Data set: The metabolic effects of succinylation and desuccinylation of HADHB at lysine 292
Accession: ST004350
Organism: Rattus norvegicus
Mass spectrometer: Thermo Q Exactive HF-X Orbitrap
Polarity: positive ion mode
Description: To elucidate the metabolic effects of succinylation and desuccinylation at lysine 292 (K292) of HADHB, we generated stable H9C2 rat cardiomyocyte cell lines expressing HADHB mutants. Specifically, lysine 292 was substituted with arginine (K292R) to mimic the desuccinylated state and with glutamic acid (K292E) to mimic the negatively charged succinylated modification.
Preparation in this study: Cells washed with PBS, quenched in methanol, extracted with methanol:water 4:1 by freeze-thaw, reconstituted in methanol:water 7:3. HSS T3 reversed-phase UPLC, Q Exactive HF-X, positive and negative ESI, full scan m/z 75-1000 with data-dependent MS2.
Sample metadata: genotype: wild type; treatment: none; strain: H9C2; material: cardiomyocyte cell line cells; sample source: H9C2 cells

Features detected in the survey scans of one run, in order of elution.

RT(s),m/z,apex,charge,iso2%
344,751.552,1.6e6,-,-
344,222.055,1.5e6,-,-
344,536.165,1.4e6,-,-
344,664.987,1.3e6,-,-
344,202.180,1.3e6,-,-
344,732.619,1.0e6,-,-
344,316.285,1.0e6,-,-
344,763.594,9.7e5,-,-
344,139.988,6.0e6,-,-
344,734.562,5.4e6,-,-
344,255.195,2.1e6,-,-
344,223.116,1.8e6,-,-
344,611.183,1.3e6,-,-
344,153.077,1.2e6,-,-
344,267.158,1.1e6,-,-
344,396.332,9.1e5,-,-
345,494.405,3.8e6,1,-
345,165.164,2.3e6,-,-
345,180.044,1.1e6,-,-
345,164.067,1.0e6,-,-
345,292.103,9.5e5,-,-
345,251.126,8.9e5,-,-
345,253.144,8.6e5,-,-
345,98.060,8.0e5,-,-
346,183.174,2.0e6,-,-
346,191.106,1.5e6,-,-
346,266.151,1.5e6,-,-
346,400.764,1.3e6,-,-
346,377.297,1.0e6,-,-
346,225.184,9.1e5,-,-
347,211.169,1.1e7,1,-
347,95.086,1.0e7,-,-
347,193.159,8.4e6,1,-
347,175.148,6.3e6,1,-
347,610.187,1.6e6,-,-
347,184.112,1.3e6,-,-
347,163.112,1.2e6,-,-
347,127.076,1.0e6,-,-
347,183.587,1.0e6,-,-
347,112.023,9.4e5,-,-
347,83.086,8.7e5,-,-
347,139.076,7.7e5,-,-
347,123.050,7.7e5,-,-
347,272.257,6.7e6,1,-
347,199.133,4.0e6,-,-
347,81.070,2.8e6,-,-
347,186.222,1.9e6,-,-
347,111.519,1.5e6,-,-
347,195.564,1.5e6,-,-
347,297.133,1.5e6,-,-
347,279.094,1.2e6,-,-
347,438.297,9.0e5,-,-
347,184.170,8.9e5,-,-
347,183.138,8.1e5,-,-
348,185.115,5.5e6,-,-
348,254.248,2.2e6,-,-
348,701.553,1.8e6,-,-
348,500.378,1.2e6,-,-
348,624.394,1.0e6,-,-
348,121.028,9.8e5,-,-
348,170.154,9.1e5,-,-
349,288.253,3.3e6,-,-
349,372.196,1.4e6,-,-
349,133.032,1.4e6,-,-
349,195.122,1.3e6,-,-
349,538.431,1.2e6,-,-
349,196.004,1.1e6,-,-
349,203.180,1.0e6,-,-
349,269.175,8.9e5,-,-
349,102.128,8.8e5,-,-
349,89.024,8.6e5,-,-
349,221.189,8.3e5,-,-
350,313.236,2.3e6,-,-
350,244.227,1.4e6,-,-
350,527.320,1.2e6,-,-
350,217.106,1.0e6,-,-
350,440.278,8.4e5,-,-
350,193.122,8.4e5,-,-
350,361.273,8.3e5,-,-
350,751.541,2.4e6,-,-
350,295.190,2.1e6,-,-
350,295.226,1.5e6,-,-
350,768.555,1.5e6,-,-
350,467.331,1.4e6,-,-
350,583.325,1.1e6,-,-
350,239.201,8.1e5,-,-
351,342.190,7.1e6,-,-
351,145.065,6.1e6,-,-
351,112.520,2.8e6,-,-
351,177.091,1.9e6,-,-
351,368.255,1.4e6,-,-
351,809.584,1.3e6,-,-
351,778.568,1.1e6,-,-
351,454.336,9.8e5,-,-
351,263.163,8.9e5,-,-
351,419.316,7.8e5,-,-
352,199.001,1.1e7,-,-
352,200.996,4.4e6,-,-
352,168.139,3.8e6,-,-
352,296.131,2.5e6,-,-
